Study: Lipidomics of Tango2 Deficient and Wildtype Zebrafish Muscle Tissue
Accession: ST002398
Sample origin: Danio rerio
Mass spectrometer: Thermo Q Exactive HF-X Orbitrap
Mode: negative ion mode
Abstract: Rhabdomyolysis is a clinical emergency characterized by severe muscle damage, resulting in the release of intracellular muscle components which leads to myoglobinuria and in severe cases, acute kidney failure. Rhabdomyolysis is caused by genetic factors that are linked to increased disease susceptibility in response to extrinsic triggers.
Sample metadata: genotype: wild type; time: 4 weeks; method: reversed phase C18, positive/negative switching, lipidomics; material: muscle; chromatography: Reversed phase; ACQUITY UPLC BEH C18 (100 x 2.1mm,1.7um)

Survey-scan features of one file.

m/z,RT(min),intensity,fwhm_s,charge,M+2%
332.997,2.36,1.8e5,9,-,-
244.984,2.36,1.6e5,13,-,-
257.820,2.38,9.8e5,76,-,-
367.035,2.38,2.5e5,24,-,-
476.101,2.38,1.7e5,17,-,-
367.286,2.41,4.9e5,24,-,-
521.022,2.41,2.6e5,30,-,-
249.150,2.43,1.0e6,18,1,-
588.333,2.43,8.9e5,20,1,-
205.160,2.43,3.0e5,16,-,-
920.169,2.43,2.9e5,66,-,-
264.991,2.43,1.9e5,12,-,-
579.054,2.45,5.2e5,61,-,-
501.283,2.45,3.7e5,19,-,-
353.215,2.45,2.8e5,46,-,-
303.233,2.45,2.4e5,21,-,-
861.624,2.45,2.4e5,42,-,-
374.245,2.45,1.9e5,22,-,-
553.278,2.45,1.7e5,11,-,-
280.236,2.48,1.5e5,10,-,-
538.317,2.50,5.7e5,23,1,-
474.104,2.50,2.8e5,14,-,-
479.299,2.50,1.8e5,13,-,-
425.328,2.53,3.8e5,26,-,-
552.275,2.55,5.2e5,19,-,-
500.280,2.57,1.2e6,17,-,-
279.233,2.57,5.7e5,21,-,-
431.012,2.57,3.0e5,203,-,-
555.330,2.57,1.9e5,21,-,-
228.990,2.57,1.7e5,10,-,-
519.026,2.57,1.3e5,9,-,-
218.935,2.60,7.8e5,24,-,-
491.342,2.60,3.2e5,10,-,-
341.270,2.60,2.5e5,21,-,-
680.029,2.60,2.3e5,17,-,-
332.997,2.60,1.5e5,10,-,-
813.073,2.62,2.7e5,21,-,-
861.605,2.62,2.5e5,16,-,-
627.052,2.62,1.7e5,11,-,-
255.823,2.65,1.1e6,45,-,-
